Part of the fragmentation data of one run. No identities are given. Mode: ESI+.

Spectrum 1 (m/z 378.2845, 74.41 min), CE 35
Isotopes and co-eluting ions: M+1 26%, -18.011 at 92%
vs above 50% of base peak: 360.254
s 15-50%: 361.169 342.829 141.061 229.063 168.981 341.737 225.274
m 4-15%: 142.996 193.244

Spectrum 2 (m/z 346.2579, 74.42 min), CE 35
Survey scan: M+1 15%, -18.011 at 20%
vs above 50% of base peak: 275.279 328.294
s 15-50%: 293.329 234.915 328.973 310.189 221.133 315.156 137.090 237.178

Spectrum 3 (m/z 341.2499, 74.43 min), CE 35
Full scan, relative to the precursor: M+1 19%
vs above 50% of base peak: 323.266
m 4-15%: 247.255

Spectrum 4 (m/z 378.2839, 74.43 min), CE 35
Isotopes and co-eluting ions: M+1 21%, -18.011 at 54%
vs above 50% of base peak: 360.193 361.115
s 15-50%: 145.098 311.285 342.217 369.099 164.826 343.155
m 4-15%: 289.081 277.217

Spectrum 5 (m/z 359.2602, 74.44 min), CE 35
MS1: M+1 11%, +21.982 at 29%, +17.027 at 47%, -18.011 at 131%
vs above 50% of base peak: 342.351 275.325
s 15-50%: 311.086 293.336 223.160 205.142 324.753 193.128 329.271 164.923

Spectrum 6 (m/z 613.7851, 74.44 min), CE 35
vs above 50% of base peak: 534.741 508.708 572.129
s 15-50%: 595.896 517.873 591.269 322.858 423.239 514.138 578.919

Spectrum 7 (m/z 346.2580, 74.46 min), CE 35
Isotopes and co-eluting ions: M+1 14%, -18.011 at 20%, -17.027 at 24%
vs above 50% of base peak: 275.233 328.224 293.335 235.158
s 15-50%: 311.065 329.370 223.239 241.071 323.397 253.080

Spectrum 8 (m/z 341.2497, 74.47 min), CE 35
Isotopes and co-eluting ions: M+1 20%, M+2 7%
vs above 50% of base peak: 323.337
m 4-15%: 225.096

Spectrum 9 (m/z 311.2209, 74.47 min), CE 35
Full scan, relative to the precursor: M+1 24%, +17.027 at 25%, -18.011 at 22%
vs above 50% of base peak: 293.217
s 15-50%: 255.140
m 4-15%: 237.035 275.166 253.178

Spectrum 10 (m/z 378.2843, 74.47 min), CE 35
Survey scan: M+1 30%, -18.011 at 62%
vs above 50% of base peak: 360.192 361.094
s 15-50%: 343.156 288.905 110.977 141.144 368.713
m 4-15%: 199.031 112.989 249.302

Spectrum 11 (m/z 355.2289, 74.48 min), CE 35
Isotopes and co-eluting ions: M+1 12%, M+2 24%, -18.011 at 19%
vs above 50% of base peak: 337.200
s 15-50%: 313.781
m 4-15%: 225.154

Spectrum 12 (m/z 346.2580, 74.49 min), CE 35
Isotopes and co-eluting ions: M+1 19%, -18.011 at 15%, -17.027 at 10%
vs above 50% of base peak: 275.228 293.223 328.986 328.052
s 15-50%: 253.172 241.191 235.223 239.165 122.877 302.117

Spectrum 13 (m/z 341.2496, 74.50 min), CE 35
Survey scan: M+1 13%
vs above 50% of base peak: 323.229

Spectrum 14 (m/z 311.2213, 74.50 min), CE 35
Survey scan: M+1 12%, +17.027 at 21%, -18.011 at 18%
vs above 50% of base peak: 293.201
s 15-50%: 255.062
m 4-15%: 275.251 237.053

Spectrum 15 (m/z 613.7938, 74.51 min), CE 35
vs above 50% of base peak: 596.304 594.848 568.313 565.233
s 15-50%: 597.488 514.184 391.428 529.205 235.006 483.414

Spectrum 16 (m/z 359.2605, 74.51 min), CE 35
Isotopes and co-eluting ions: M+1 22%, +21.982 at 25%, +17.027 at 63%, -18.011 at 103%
vs above 50% of base peak: 342.177
s 15-50%: 343.134 324.977 289.167 169.189
m 4-15%: 207.154 141.124 223.133 133.025 297.295

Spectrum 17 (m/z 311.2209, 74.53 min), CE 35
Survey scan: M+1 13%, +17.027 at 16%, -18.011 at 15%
vs above 50% of base peak: 293.130
s 15-50%: 255.107
m 4-15%: 237.025 275.137 253.191 197.133

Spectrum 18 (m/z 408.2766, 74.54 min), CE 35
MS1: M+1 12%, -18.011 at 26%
vs above 50% of base peak: 390.470
s 15-50%: 355.200 370.373 391.316 337.277 377.115 372.361
m 4-15%: 271.307 373.105 281.297

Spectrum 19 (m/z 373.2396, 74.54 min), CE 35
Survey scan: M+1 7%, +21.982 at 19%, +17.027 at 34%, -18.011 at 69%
vs above 50% of base peak: 355.207
s 15-50%: 281.200
m 4-15%: 261.253 168.946 279.299 337.271 327.134 173.135 147.161 324.304

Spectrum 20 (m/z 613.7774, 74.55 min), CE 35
vs above 50% of base peak: 536.474 393.223 467.052 404.479 595.146 542.605 604.571 497.513
s 15-50%: 596.531 256.166

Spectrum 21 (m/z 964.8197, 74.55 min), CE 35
vs above 50% of base peak: 735.872 927.716
s 15-50%: 764.537

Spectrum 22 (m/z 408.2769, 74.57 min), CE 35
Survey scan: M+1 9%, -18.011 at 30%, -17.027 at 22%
vs above 50% of base peak: 390.259
s 15-50%: 391.172 355.179 377.001 221.146 367.385
m 4-15%: 200.955 205.239 280.321 337.206

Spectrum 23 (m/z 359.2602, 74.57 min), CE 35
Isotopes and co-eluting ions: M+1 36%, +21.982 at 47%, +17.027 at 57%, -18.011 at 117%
vs above 50% of base peak: 341.197
s 15-50%: 251.218
m 4-15%: 323.353 259.160 315.318

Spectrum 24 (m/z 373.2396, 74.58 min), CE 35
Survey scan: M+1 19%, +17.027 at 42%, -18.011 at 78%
vs above 50% of base peak: 355.253
s 15-50%: 337.416
m 4-15%: 279.258 265.191 228.955 261.198 281.218 310.017

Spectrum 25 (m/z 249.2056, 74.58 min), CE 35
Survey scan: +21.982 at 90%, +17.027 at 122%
vs above 50% of base peak: 173.005
m 4-15%: 230.893 191.113 117.018 189.076 174.920 152.979

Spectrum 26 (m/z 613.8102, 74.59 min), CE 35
vs above 50% of base peak: 550.310 595.120 568.232
s 15-50%: 384.430 382.035

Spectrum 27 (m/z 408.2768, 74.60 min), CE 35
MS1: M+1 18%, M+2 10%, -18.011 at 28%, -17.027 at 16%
vs above 50% of base peak: 373.287 168.989 118.950
s 15-50%: 359.325 192.196 292.113 159.079 365.034 166.932 132.976

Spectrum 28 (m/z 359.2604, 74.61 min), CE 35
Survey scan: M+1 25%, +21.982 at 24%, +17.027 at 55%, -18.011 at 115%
vs above 50% of base peak: 341.265
s 15-50%: 251.147
m 4-15%: 299.285 313.129 301.069

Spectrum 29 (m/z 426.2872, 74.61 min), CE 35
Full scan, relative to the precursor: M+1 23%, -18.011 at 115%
vs above 50% of base peak: 407.955
s 15-50%: 382.134 409.316
m 4-15%: 391.273 408.671 380.459 269.233 355.256 126.957 350.176

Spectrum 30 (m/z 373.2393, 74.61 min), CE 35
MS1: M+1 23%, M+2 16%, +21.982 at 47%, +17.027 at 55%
vs above 50% of base peak: 355.324
m 4-15%: 337.376 279.275 354.676 327.347 342.318 172.995 215.242

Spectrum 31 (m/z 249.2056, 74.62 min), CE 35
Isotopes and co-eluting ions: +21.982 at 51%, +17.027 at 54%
vs above 50% of base peak: 172.995
m 4-15%: 116.893 193.010 174.916 231.109 218.968

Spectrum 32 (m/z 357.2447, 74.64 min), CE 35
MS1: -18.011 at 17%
vs above 50% of base peak: 341.337
s 15-50%: 265.333
m 4-15%: 290.968 152.901 127.110 214.819 269.262

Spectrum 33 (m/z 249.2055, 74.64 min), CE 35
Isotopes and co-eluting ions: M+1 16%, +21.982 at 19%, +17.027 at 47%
vs above 50% of base peak: 173.048
m 4-15%: 175.064 230.785 221.254 190.944 100.897 123.024

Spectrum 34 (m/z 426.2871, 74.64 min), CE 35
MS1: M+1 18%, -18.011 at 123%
vs above 50% of base peak: 408.228
s 15-50%: 390.359
m 4-15%: 417.088 162.949 395.016 332.121 336.235 409.223 396.768 366.422

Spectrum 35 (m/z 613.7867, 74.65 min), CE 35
vs above 50% of base peak: 401.310 567.018 557.384 595.350 596.069
s 15-50%: 500.787 571.454 550.924 513.623 334.372

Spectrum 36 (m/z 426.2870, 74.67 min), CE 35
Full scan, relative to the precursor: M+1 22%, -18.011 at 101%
vs above 50% of base peak: 408.019 409.245
s 15-50%: 349.883 384.047 299.188 285.009
m 4-15%: 380.053 201.016

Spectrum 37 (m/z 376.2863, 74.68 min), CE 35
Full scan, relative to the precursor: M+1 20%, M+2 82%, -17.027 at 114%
vs above 50% of base peak: 341.115 358.772 357.441
s 15-50%: 255.130 177.090 327.206 112.986 243.919 273.328 171.153

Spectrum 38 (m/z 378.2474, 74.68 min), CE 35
vs above 50% of base peak: 343.002 360.160 245.304
s 15-50%: 208.935 289.048 361.072 163.197 172.876 334.285 221.238

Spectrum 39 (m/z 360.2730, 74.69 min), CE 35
vs above 50% of base peak: 342.296
s 15-50%: 275.213 343.058 341.397 193.152
m 4-15%: 307.150 151.139 251.144 163.077 241.179

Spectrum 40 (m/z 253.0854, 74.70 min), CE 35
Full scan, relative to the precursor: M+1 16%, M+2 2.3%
vs above 50% of base peak: 151.077
s 15-50%: 238.184 225.175 235.067
m 4-15%: 129.045 167.046 217.251 151.960 194.969 212.085

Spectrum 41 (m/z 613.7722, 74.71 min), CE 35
vs above 50% of base peak: 539.956 360.182 580.563 594.994 485.080
s 15-50%: 596.078 537.278 604.555 495.306 420.977

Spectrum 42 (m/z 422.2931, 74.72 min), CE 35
vs above 50% of base peak: 404.354 337.282 405.058 355.253 373.129 390.841
s 15-50%: 265.154 239.058 387.115 319.267

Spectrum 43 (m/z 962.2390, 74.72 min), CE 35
vs above 50% of base peak: 660.036 693.795
s 15-50%: 926.449

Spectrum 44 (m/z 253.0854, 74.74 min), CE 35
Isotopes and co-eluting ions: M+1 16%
vs above 50% of base peak: 151.017
s 15-50%: 238.175 235.169
m 4-15%: 129.001 217.266 151.939 225.157 185.012 233.947 197.129

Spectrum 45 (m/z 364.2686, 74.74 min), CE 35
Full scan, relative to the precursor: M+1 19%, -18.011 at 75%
vs above 50% of base peak: 346.137
s 15-50%: 139.040 328.692 167.021 347.102
m 4-15%: 219.116 123.021 225.094 112.911 146.996

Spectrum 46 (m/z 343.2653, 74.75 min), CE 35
vs above 50% of base peak: 325.221

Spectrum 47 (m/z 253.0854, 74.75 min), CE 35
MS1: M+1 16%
vs above 50% of base peak: 150.913
s 15-50%: 152.004 235.770
m 4-15%: 239.196 238.105 129.071 197.207 185.103 209.231 226.042

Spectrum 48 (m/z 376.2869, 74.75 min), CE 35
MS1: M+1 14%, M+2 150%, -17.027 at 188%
vs above 50% of base peak: 359.079 341.243 327.171
s 15-50%: 358.345 332.246 316.307 345.155 139.100 319.160 313.150

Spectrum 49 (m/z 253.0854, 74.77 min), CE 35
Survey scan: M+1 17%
vs above 50% of base peak: 151.060
s 15-50%: 235.154 238.076 225.122
m 4-15%: 217.130 128.833 169.020 152.008 179.164 114.929

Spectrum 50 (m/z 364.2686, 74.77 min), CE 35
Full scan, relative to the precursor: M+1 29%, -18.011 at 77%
vs above 50% of base peak: 346.070 355.393
s 15-50%: 275.962 135.181 315.277 199.060 342.708 295.293 112.938 129.105

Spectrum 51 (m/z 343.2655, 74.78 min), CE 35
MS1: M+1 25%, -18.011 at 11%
vs above 50% of base peak: 325.266

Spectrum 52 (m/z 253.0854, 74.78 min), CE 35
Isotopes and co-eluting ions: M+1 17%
vs above 50% of base peak: 151.153 239.182
s 15-50%: 151.968 225.877 236.273 152.990 171.043
m 4-15%: 164.897 193.876 195.064

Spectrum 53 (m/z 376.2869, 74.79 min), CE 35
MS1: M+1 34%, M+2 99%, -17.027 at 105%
vs above 50% of base peak: 359.005 340.956 327.065
s 15-50%: 358.183 221.092 344.805 243.064
m 4-15%: 309.130 334.289 330.163

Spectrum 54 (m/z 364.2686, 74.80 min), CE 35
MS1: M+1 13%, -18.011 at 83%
vs above 50% of base peak: 346.123
s 15-50%: 328.840 135.057 323.303 149.004 122.863 328.171 211.271 141.147
m 4-15%: 190.075

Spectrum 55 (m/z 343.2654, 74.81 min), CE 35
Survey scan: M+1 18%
vs above 50% of base peak: 325.311
m 4-15%: 324.693

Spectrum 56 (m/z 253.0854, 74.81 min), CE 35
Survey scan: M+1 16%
vs above 50% of base peak: 150.962
s 15-50%: 151.959 235.228 217.193 239.181 235.898
m 4-15%: 218.171 237.083 226.042 210.255

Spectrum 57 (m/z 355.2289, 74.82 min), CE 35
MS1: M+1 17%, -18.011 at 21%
vs above 50% of base peak: 337.284
s 15-50%: 313.886
m 4-15%: 336.657 297.179

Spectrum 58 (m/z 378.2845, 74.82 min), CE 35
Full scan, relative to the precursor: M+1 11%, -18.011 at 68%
vs above 50% of base peak: 342.945 360.282 361.073
s 15-50%: 141.100 296.847 357.703 316.180 173.883 269.338 291.173

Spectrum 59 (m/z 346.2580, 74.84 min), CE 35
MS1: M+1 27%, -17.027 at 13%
vs above 50% of base peak: 328.220 275.256 293.235
s 15-50%: 235.260 241.147 279.338 310.212 310.901 253.276 213.070

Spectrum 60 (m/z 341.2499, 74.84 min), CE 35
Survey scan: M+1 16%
vs above 50% of base peak: 323.358
m 4-15%: 295.110 120.952 305.133 239.019

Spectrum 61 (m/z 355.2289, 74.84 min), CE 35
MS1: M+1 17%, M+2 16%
vs above 50% of base peak: 337.228
m 4-15%: 313.965 313.165 259.243 257.214

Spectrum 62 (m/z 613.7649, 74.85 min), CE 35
vs above 50% of base peak: 578.307
s 15-50%: 440.524 595.517 297.159

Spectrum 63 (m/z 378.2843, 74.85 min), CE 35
vs above 50% of base peak: 161.140 235.259
s 15-50%: 342.838 155.121 165.207 328.809 219.121 111.024 145.054

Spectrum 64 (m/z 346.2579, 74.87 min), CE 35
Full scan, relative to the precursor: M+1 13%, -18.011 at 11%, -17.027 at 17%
vs above 50% of base peak: 293.298 275.184 328.182 235.218 311.074
s 15-50%: 141.039 241.238 217.201 316.074 209.240

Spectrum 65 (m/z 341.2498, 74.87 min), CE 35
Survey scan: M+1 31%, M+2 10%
vs above 50% of base peak: 323.274
m 4-15%: 247.285

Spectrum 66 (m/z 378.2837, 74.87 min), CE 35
vs above 50% of base peak: 360.150 361.153
s 15-50%: 168.964 342.383 337.049
m 4-15%: 167.115 222.946 289.131 328.998 154.952

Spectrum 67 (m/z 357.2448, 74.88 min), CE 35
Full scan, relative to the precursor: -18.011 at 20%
vs above 50% of base peak: 339.210
m 4-15%: 336.351 182.121 308.092

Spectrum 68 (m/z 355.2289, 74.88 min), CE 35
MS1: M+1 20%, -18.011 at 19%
vs above 50% of base peak: 337.180
s 15-50%: 314.021
m 4-15%: 327.304

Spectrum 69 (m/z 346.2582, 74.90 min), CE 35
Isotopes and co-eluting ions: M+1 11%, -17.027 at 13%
vs above 50% of base peak: 275.230 328.381 293.288 241.270
s 15-50%: 337.340 329.185 235.160 191.116 174.990 257.034

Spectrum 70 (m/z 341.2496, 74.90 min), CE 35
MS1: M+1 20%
vs above 50% of base peak: 323.265

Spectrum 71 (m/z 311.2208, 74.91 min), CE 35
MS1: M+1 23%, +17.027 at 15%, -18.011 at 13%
vs above 50% of base peak: 293.160
m 4-15%: 275.227 253.038 211.152

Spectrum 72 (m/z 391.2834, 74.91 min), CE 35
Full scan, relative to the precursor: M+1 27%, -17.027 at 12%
vs above 50% of base peak: 149.055 279.218 374.199 342.938 150.016 280.069
s 15-50%: 166.917 343.674 375.285 121.038

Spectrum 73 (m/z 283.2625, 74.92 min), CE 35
vs above 50% of base peak: 265.240
s 15-50%: 247.103
m 4-15%: 149.098 225.093 133.123 205.026 255.178 108.895 241.058 177.105

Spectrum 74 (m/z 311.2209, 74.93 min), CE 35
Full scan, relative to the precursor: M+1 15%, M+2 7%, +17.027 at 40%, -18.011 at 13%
vs above 50% of base peak: 293.271
m 4-15%: 275.175 253.129 211.107

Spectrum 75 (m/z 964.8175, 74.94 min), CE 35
vs above 50% of base peak: 894.753 555.337 749.066
s 15-50%: 941.599 453.771 734.006 952.168 927.685 758.531 935.608

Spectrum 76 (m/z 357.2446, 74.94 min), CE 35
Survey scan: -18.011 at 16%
vs above 50% of base peak: 339.343
s 15-50%: 311.357 158.969 257.160
m 4-15%: 321.068

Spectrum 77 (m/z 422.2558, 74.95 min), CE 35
vs above 50% of base peak: 337.250 404.140 265.255 405.167 355.169
s 15-50%: 387.111 143.043 241.225 357.152 253.132

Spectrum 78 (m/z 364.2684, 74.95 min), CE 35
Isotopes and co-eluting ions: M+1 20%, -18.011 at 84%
vs above 50% of base peak: 347.327
s 15-50%: 356.864 165.164 348.124 251.171
m 4-15%: 178.104 237.010 277.875 139.103 151.070

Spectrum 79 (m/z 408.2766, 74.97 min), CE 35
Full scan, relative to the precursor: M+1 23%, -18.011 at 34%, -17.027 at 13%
vs above 50% of base peak: 390.439
s 15-50%: 391.291
m 4-15%: 356.950 337.269 398.951 364.373 286.803 243.260 228.983 373.253

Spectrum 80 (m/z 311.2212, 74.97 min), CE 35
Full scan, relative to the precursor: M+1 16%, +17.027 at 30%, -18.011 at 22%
vs above 50% of base peak: 293.179
s 15-50%: 275.160
m 4-15%: 253.130

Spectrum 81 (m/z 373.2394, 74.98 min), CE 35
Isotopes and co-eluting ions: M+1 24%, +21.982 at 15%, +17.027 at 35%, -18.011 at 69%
vs above 50% of base peak: 355.274
s 15-50%: 331.870
m 4-15%: 253.075 337.165 278.917 327.129 267.285 219.021 287.277 237.256

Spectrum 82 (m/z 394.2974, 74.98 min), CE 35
vs above 50% of base peak: 377.429
s 15-50%: 341.262 376.710 350.342
m 4-15%: 294.146 358.132 335.973 145.032 268.111 199.177

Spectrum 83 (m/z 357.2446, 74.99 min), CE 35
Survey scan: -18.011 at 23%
vs above 50% of base peak: 339.314
m 4-15%: 245.134 321.198

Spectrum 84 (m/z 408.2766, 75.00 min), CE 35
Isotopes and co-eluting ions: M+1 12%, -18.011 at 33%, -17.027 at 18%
vs above 50% of base peak: 363.410 391.275 200.817 265.190 379.285
s 15-50%: 289.223 223.208 372.864 342.675 141.124

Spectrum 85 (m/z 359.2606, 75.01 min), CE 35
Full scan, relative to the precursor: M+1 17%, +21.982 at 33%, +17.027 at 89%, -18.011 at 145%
vs above 50% of base peak: 341.203
s 15-50%: 251.296
m 4-15%: 247.004 328.213 323.394

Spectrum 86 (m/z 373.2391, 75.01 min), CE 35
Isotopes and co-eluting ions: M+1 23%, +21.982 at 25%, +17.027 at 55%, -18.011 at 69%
vs above 50% of base peak: 355.215
s 15-50%: 279.193
m 4-15%: 337.307 281.186 327.295 354.175 188.838 174.963 169.108 231.034

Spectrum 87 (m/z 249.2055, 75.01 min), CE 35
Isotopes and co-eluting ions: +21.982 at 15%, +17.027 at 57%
vs above 50% of base peak: 172.917
s 15-50%: 114.841
m 4-15%: 231.046 174.926 116.975

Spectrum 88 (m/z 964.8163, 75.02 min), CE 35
vs above 50% of base peak: 559.079
s 15-50%: 877.071 704.107

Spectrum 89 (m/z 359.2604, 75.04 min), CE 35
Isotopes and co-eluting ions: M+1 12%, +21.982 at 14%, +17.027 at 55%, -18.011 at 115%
vs above 50% of base peak: 341.271
m 4-15%: 323.234 313.201 265.213

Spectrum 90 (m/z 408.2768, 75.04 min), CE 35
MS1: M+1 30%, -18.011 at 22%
vs above 50% of base peak: 390.380
s 15-50%: 355.156 372.764 391.136
m 4-15%: 367.169 279.313 341.408 269.071 392.333 359.183

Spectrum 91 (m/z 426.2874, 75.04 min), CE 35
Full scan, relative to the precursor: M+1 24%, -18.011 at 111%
vs above 50% of base peak: 408.240
s 15-50%: 339.161 409.470 390.137 279.245
m 4-15%: 369.154 181.131 246.846 137.004 331.975

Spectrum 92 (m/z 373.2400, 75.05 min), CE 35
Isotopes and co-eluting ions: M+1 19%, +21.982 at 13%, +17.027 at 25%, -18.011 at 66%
vs above 50% of base peak: 355.230
s 15-50%: 279.133
m 4-15%: 281.270 342.195 168.944 243.187 251.124 337.666 356.127 301.166

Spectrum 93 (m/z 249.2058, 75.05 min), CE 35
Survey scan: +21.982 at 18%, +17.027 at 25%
vs above 50% of base peak: 172.969
s 15-50%: 174.946
m 4-15%: 116.926 231.193 201.895 100.988

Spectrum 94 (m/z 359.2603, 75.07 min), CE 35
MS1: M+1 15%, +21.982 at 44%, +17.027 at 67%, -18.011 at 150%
vs above 50% of base peak: 341.245
m 4-15%: 251.269 247.142 265.257

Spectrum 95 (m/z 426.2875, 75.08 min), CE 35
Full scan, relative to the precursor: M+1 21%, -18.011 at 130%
vs above 50% of base peak: 384.952 408.173 355.036 417.280 335.342 159.095
s 15-50%: 342.206 122.983 200.935 350.427

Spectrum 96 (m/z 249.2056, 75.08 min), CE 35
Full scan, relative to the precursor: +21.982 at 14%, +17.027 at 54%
vs above 50% of base peak: 173.000
m 4-15%: 116.984 174.836 231.152

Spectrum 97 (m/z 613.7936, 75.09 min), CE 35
vs above 50% of base peak: 596.349
s 15-50%: 545.178 595.550 572.253 604.741 412.250 401.758 523.213 499.360 591.985

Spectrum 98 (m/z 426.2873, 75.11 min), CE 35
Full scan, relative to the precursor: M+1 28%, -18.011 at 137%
vs above 50% of base peak: 408.297 355.984
s 15-50%: 356.944 307.277 385.345 409.250 268.037 175.010
m 4-15%: 376.734 185.189

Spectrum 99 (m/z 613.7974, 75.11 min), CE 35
vs above 50% of base peak: 595.122 559.583
s 15-50%: 505.487 572.267 327.404 533.510 459.245 595.962 396.330 299.010

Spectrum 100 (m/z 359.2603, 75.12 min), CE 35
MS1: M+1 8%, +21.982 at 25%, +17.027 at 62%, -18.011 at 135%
vs above 50% of base peak: 342.329
s 15-50%: 275.244 293.328 234.967 341.714 253.204
m 4-15%: 343.210 265.152 329.045 325.188

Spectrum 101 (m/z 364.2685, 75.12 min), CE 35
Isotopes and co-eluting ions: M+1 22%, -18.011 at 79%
vs above 50% of base peak: 347.227
s 15-50%: 329.158 271.855 348.254 324.320 296.096 223.047
m 4-15%: 238.047 277.223 353.205

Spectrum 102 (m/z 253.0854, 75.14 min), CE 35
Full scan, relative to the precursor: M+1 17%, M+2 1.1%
vs above 50% of base peak: 151.014
s 15-50%: 235.242 225.166
m 4-15%: 238.094 217.184 129.061 239.117 152.035 157.141

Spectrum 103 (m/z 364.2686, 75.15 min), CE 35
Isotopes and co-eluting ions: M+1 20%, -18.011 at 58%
vs above 50% of base peak: 346.091
s 15-50%: 328.290 295.232 329.274 135.076
m 4-15%: 152.927 258.872 241.060 251.088 277.298

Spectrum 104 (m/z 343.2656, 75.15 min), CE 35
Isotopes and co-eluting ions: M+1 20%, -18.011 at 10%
vs above 50% of base peak: 325.281

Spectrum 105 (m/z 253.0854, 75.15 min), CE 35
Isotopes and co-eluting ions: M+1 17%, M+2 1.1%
vs above 50% of base peak: 253.082
s 15-50%: 150.989
m 4-15%: 236.140 217.204 235.215 152.011
w below 4%: 218.201 226.071 182.052 210.050

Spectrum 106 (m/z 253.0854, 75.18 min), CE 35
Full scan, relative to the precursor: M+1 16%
vs above 50% of base peak: 151.003
s 15-50%: 235.157 238.065 217.181
m 4-15%: 224.926 179.060 113.125 196.986 95.026 211.154

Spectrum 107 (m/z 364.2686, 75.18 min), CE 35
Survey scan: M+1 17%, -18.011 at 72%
vs above 50% of base peak: 346.248 328.370
s 15-50%: 347.235 151.120 137.037 304.225 182.966 211.259 141.151 165.067

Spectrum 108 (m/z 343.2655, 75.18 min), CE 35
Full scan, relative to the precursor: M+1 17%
vs above 50% of base peak: 325.373

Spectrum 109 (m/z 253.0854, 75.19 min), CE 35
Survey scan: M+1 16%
vs above 50% of base peak: 151.038
s 15-50%: 236.127 152.055 239.101
m 4-15%: 224.964 153.007 217.041 122.998 174.839 179.036

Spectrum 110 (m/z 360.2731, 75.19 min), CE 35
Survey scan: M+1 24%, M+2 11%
vs above 50% of base peak: 342.272
s 15-50%: 275.265 311.064 293.271 207.139 343.177
m 4-15%: 239.268 241.256 257.154 223.157

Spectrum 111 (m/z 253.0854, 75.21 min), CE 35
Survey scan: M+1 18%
vs above 50% of base peak: 151.031
s 15-50%: 235.132 129.069 225.287
m 4-15%: 216.991 238.136 197.216 151.971 211.158 207.159

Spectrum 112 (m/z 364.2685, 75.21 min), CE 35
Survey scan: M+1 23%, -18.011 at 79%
vs above 50% of base peak: 346.063 346.674
s 15-50%: 159.209 107.018 328.365 237.202 333.193 146.928 343.156 160.952

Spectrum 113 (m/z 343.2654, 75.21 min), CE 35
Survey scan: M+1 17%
vs above 50% of base peak: 325.268
m 4-15%: 307.209

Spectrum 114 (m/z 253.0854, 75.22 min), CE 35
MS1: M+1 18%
vs above 50% of base peak: 150.943
s 15-50%: 151.947 235.233
m 4-15%: 211.151 185.177 238.116 236.072 167.139 226.252 218.206

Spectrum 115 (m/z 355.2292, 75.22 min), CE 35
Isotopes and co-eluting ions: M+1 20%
vs above 50% of base peak: 337.307
s 15-50%: 313.840
m 4-15%: 243.264

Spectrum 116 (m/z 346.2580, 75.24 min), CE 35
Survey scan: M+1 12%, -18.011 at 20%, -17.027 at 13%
vs above 50% of base peak: 328.165 293.160 275.271
s 15-50%: 241.046 311.162 279.005 329.207 223.253 257.272 197.119

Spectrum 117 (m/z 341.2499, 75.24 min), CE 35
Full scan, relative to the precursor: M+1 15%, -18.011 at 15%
vs above 50% of base peak: 323.304
m 4-15%: 305.375 247.291

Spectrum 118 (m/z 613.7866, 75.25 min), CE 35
vs above 50% of base peak: 595.187
s 15-50%: 598.765 596.550 578.038 360.967 517.549 261.190
m 4-15%: 567.183 590.888 477.115

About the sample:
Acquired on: LTQ-FT (Thermo Fisher Scientific)
Sample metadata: a blank or control run
Study: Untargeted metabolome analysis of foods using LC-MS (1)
